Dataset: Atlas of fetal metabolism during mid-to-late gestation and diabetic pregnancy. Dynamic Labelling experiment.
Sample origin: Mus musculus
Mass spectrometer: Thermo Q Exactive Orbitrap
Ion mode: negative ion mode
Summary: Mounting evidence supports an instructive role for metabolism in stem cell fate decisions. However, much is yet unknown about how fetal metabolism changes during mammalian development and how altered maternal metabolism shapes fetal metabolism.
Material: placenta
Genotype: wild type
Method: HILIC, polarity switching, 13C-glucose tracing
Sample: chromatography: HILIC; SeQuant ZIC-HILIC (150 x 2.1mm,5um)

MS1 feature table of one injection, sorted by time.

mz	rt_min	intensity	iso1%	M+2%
167.0640	7.11	4.9e4	-	-
376.1334	7.11	4.6e4	-	-
182.0644	7.11	4.5e4	-	-
158.9684	7.11	4.5e4	-	-
95.0123	7.11	3.8e4	-	-
192.9868	7.16	2.1e5	-	-
307.9270	7.16	1.9e5	-	-
224.9726	7.16	1.9e5	-	-
369.1092	7.16	1.8e5	-	-
124.0084	7.16	1.7e5	-	-
370.1128	7.16	1.6e5	-	-
366.1069	7.16	1.5e5	-	-
185.0747	7.16	1.5e5	-	-
168.9528	7.16	1.4e5	-	-
361.8949	7.16	1.4e5	-	-
118.0395	7.16	1.3e5	-	-
290.1175	7.16	1.3e5	-	-
283.1122	7.16	1.3e5	-	-
374.9971	7.16	1.1e5	-	-
316.1441	7.16	1.1e5	-	-
181.0255	7.16	1.1e5	-	-
262.9289	7.16	9.7e4	-	-
345.9209	7.16	9.2e4	-	-
264.9274	7.16	9.0e4	-	-
124.9993	7.16	8.8e4	-	-
356.0502	7.16	8.7e4	-	-
372.1286	7.16	8.5e4	-	-
443.8393	7.16	8.3e4	-	-
379.1438	7.16	8.2e4	-	-
321.0679	7.16	8.0e4	-	-
228.0376	7.16	8.0e4	-	-
90.0262	7.16	7.9e4	-	-
114.0262	7.16	7.1e4	-	-
240.0377	7.16	7.0e4	-	-
349.1599	7.16	6.5e4	-	-
371.1162	7.16	6.4e4	-	-
209.0288	7.16	6.2e4	-	-
167.0098	7.16	6.2e4	-	-
169.0136	7.16	6.2e4	-	-
341.1481	7.16	5.7e4	-	-
427.8660	7.16	5.7e4	-	-
344.8741	7.16	5.1e4	-	-
137.9877	7.16	5.0e4	-	-
100.0012	7.16	4.2e4	-	-
170.1000	7.16	3.6e4	-	-
286.8520	7.21	1.6e5	-	-
469.0869	7.21	1.6e5	-	-
204.9061	7.21	1.4e5	-	-
169.0061	7.21	1.1e5	-	-
187.1073	7.21	9.1e4	-	-
143.0333	7.21	9.0e4	-	-
328.0358	7.21	8.4e4	-	-
266.0358	7.21	5.8e4	-	-
228.9743	7.21	3.4e4	-	-
307.1133	7.26	1.9e5	-	-
183.0395	7.26	1.3e5	-	-
301.0527	7.26	1.1e5	-	-
250.0482	7.26	8.4e4	-	-
169.0603	7.26	6.4e4	-	-
195.0398	7.26	6.1e4	-	-
139.0497	7.26	5.5e4	-	-
159.0282	7.26	3.9e4	-	-
107.0438	7.26	2.9e4	-	-
272.0530	7.31	2.1e5	-	-
134.9239	7.31	2.1e5	-	-
188.1025	7.31	1.9e5	-	-
291.9231	7.31	1.6e5	-	-
168.0415	7.31	1.3e5	-	-
145.0966	7.31	1.3e5	-	-
142.0494	7.31	1.1e5	-	-
264.1076	7.31	1.1e5	-	-
317.0376	7.31	9.3e4	-	-
172.9946	7.31	8.3e4	-	-
353.0502	7.31	8.0e4	-	-
90.0455	7.31	7.1e4	-	-
309.8949	7.31	6.6e4	-	-
260.8963	7.31	6.3e4	-	-
213.0156	7.31	5.7e4	-	-
363.8632	7.31	5.2e4	-	-
133.0257	7.31	4.5e4	-	-
283.1035	7.31	4.5e4	-	-
162.0473	7.31	3.6e4	-	-
347.8890	7.31	3.5e4	-	-
259.1399	7.31	3.0e4	-	-
275.9797	7.36	1.7e5	-	-
156.0286	7.36	1.4e5	-	-
196.9244	7.36	1.3e5	-	-
152.0102	7.36	1.2e5	-	-
343.0893	7.36	1.0e5	-	-
150.9929	7.36	7.3e4	-	-
72.0076	7.36	6.8e4	-	-
196.0212	7.36	6.6e4	-	-
152.9344	7.36	5.2e4	-	-
202.1182	7.36	5.0e4	-	-
410.0966	7.36	4.1e4	-	-
272.8366	7.36	2.9e4	-	-
223.9927	7.42	1.8e5	-	-
225.0978	7.42	1.2e5	-	-
307.9695	7.42	8.4e4	-	-
160.0001	7.42	8.1e4	-	-
131.0333	7.42	7.5e4	-	-
203.9902	7.42	6.9e4	-	-
249.9877	7.42	4.1e4	-	-
214.0575	7.42	3.8e4	-	-
116.9623	7.42	3.2e4	-	-
512.6826	7.42	3.0e4	-	-
236.0291	7.47	1.5e5	-	-
316.0328	7.47	8.7e4	-	-
382.0985	7.47	8.3e4	-	-
140.0102	7.47	7.4e4	-	-
144.0762	7.47	6.4e4	-	-
295.0186	7.47	5.9e4	-	-
252.0378	7.47	5.6e4	-	-
496.7090	7.47	4.9e4	-	-
423.0279	7.47	4.8e4	-	-
372.0795	7.47	3.8e4	-	-
301.9646	7.47	3.3e4	-	-
114.9346	7.47	3.0e4	-	-
341.8186	7.47	2.7e4	-	-
416.7620	7.47	2.4e4	-	-
115.0488	7.52	1.9e5	-	-
190.0164	7.52	1.0e5	-	-
227.9724	7.52	5.9e4	-	-
190.0342	7.52	2.8e4	-	-
125.9582	7.52	2.7e4	-	-
498.7073	7.52	1.9e4	-	-
536.7017	7.52	1.6e4	-	-
95.9602	7.57	9.0e4	-	-
260.0060	7.57	7.8e4	-	-
229.0815	7.57	6.4e4	-	-
306.0483	7.57	4.3e4	-	-
148.0598	7.57	4.0e4	-	-
250.0920	7.57	3.4e4	-	-
327.9358	7.57	2.7e4	-	-
136.9605	7.57	2.7e4	-	-
98.9723	7.57	2.3e4	-	-
96.9648	7.57	2.2e4	-	-
302.0532	7.57	2.0e4	-	-
245.9901	7.57	2.0e4	-	-
221.1534	7.57	1.6e4	-	-
89.0423	7.63	1.1e5	-	-
155.0139	7.63	8.0e4	-	-
118.9500	7.63	4.4e4	-	-
180.9502	7.63	3.3e4	-	-
429.8342	7.63	2.4e4	-	-
381.2013	7.63	1.8e4	-	-
141.0652	7.63	1.6e4	-	-
208.9608	7.68	8.9e4	-	-
480.1810	7.68	7.8e4	-	-
156.0286	7.68	7.5e4	-	-
185.0552	7.68	6.8e4	-	-
316.1134	7.68	5.3e4	-	-
312.0589	7.68	4.8e4	-	-
162.0756	7.68	3.6e4	-	-
382.5484	7.68	2.8e4	-	-
356.1059	7.68	2.1e4	-	-
308.0974	7.68	2.1e4	-	-
157.0602	7.68	2.0e4	-	-
400.7879	7.68	1.4e4	-	-
210.9998	7.74	2.1e5	14	7
253.0487	7.74	1.4e5	-	-
212.0428	7.74	8.0e4	-	-
596.0171	7.74	6.2e4	-	-
398.7898	7.74	6.0e4	-	-
480.7350	7.74	3.8e4	-	-
498.0408	7.74	3.6e4	-	-
561.0709	7.74	3.4e4	-	-
580.0433	7.74	3.2e4	-	-
269.8789	7.74	2.9e4	-	-
239.0152	7.74	2.3e4	-	-
520.7271	7.74	1.5e4	-	-
325.8449	7.74	1.3e4	-	-
416.0245	7.79	1.7e5	-	-
171.0395	7.79	9.5e4	-	-
196.0685	7.79	6.3e4	-	-
587.0533	7.79	5.6e4	-	-
571.0793	7.79	5.2e4	-	-
203.9835	7.79	5.1e4	-	-
382.8162	7.79	4.9e4	-	-
530.1030	7.79	4.7e4	-	-
192.9893	7.79	3.8e4	-	-
150.0382	7.79	3.7e4	-	-
464.7610	7.79	3.5e4	-	-
461.9467	7.79	3.5e4	-	-
547.0349	7.79	2.8e4	-	-
126.0015	7.79	2.4e4	-	-
206.9100	7.79	2.2e4	-	-
344.8217	7.79	2.0e4	-	-
132.8662	7.79	1.8e4	-	-
262.8767	7.79	1.8e4	-	-
167.0522	7.79	1.1e4	-	-
73.0280	7.85	1.9e5	-	-
150.0326	7.85	1.6e5	-	-
360.9827	7.85	1.2e5	-	-
173.0915	7.85	9.3e4	-	-
326.8501	7.85	7.0e4	-	-
280.0209	7.85	4.2e4	-	-
382.9647	7.85	3.1e4	-	-
268.0849	7.85	3.0e4	-	-
337.0541	7.85	2.6e4	-	-
